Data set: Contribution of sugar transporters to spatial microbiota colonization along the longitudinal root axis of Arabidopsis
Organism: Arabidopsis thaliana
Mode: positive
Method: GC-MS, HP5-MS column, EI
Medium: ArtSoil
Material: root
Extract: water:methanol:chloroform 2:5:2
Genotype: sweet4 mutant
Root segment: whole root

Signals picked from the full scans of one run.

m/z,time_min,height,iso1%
88.0,10.13,1.7e3,-
143.0,10.13,3.8e3,-
103.0,10.14,4.9e3,-
219.0,10.14,2.2e3,-
229.0,10.15,2.1e3,25
128.0,10.17,1.9e3,-
114.1,10.17,6.0e3,-
189.0,10.18,1.3e3,-
373.1,10.20,3.8e3,35
83.0,10.20,1.3e3,-
185.0,10.21,2.0e3,-
140.0,10.21,1.4e3,-
129.0,10.21,2.9e3,-
245.0,10.21,2.4e3,21
117.0,10.22,7.0e3,-
116.1,10.22,5.3e3,-
234.0,10.22,1.4e3,-
66.9,10.23,1.9e3,-
102.0,10.24,3.8e3,-
125.0,10.24,1.8e3,-
218.1,10.24,2.5e3,25
162.0,10.24,1.3e3,-
217.0,10.26,1.4e3,-
228.0,10.27,2.6e3,23
86.0,10.28,2.6e3,-
174.1,10.29,9.4e3,22
248.1,10.29,8.2e3,-
290.1,10.29,2.8e3,32
249.1,10.29,3.0e3,-
129.0,10.32,2.3e3,-
185.1,10.32,2.2e3,-
257.0,10.32,1.9e3,29
182.1,10.36,1.6e3,-
350.1,10.36,2.0e3,25
146.1,10.37,2.0e3,-
142.0,10.37,2.4e3,-
159.0,10.38,1.4e3,-
129.0,10.38,2.6e3,-
189.0,10.39,1.4e3,-
201.0,10.40,2.4e3,-
205.0,10.40,1.6e3,25
257.1,10.43,3.7e3,-
143.1,10.43,1.3e3,-
142.0,10.44,4.3e3,-
283.1,10.45,1.3e3,32
258.0,10.46,1.7e3,-
208.9,10.48,1.7e3,21
156.0,10.49,2.1e3,-
155.0,10.49,1.3e3,-
117.0,10.51,6.5e3,-
229.1,10.51,5.4e3,-
230.1,10.51,1.5e3,-
83.0,10.51,1.4e3,-
145.0,10.51,1.3e3,-
218.1,10.53,2.3e3,-
142.0,10.54,3.9e3,-
102.0,10.56,1.5e3,-
82.0,10.57,2.1e3,-
195.0,10.57,1.5e3,-
283.1,10.57,6.5e3,24
352.1,10.57,2.6e3,29
171.0,10.57,2.0e3,-
224.1,10.57,9.7e3,17
337.1,10.57,3.5e3,28
70.0,10.57,2.7e3,-
83.0,10.57,1.8e3,-
88.0,10.57,1.4e3,-
129.0,10.57,6.0e3,-
157.0,10.57,4.7e3,12
111.0,10.58,1.8e3,-
252.0,10.59,5.2e3,-
211.0,10.59,1.7e3,-
98.0,10.59,1.4e3,-
209.0,10.60,2.6e3,25
128.0,10.60,2.2e3,-
253.0,10.60,1.9e3,-
187.0,10.63,1.5e3,-
170.9,10.63,1.4e3,-
221.0,10.63,1.5e3,-
350.1,10.64,8.2e3,29
144.0,10.66,1.5e3,-
142.0,10.66,1.7e3,-
141.0,10.70,1.3e3,-
255.0,10.72,6.1e3,24
299.0,10.72,1.5e3,33
210.9,10.72,1.4e3,23
139.0,10.77,2.6e3,18
229.1,10.77,2.1e3,-
211.0,10.79,7.7e3,18
253.0,10.79,2.9e3,20
243.0,10.79,1.3e3,-
179.0,10.79,4.1e3,20
136.0,10.79,1.7e3,-
142.0,10.82,5.5e3,-
352.1,10.82,1.7e3,-
206.0,10.82,4.6e3,-
283.1,10.82,3.2e3,24
337.1,10.82,2.5e3,24
68.0,10.82,1.3e3,-
100.0,10.83,2.9e3,-
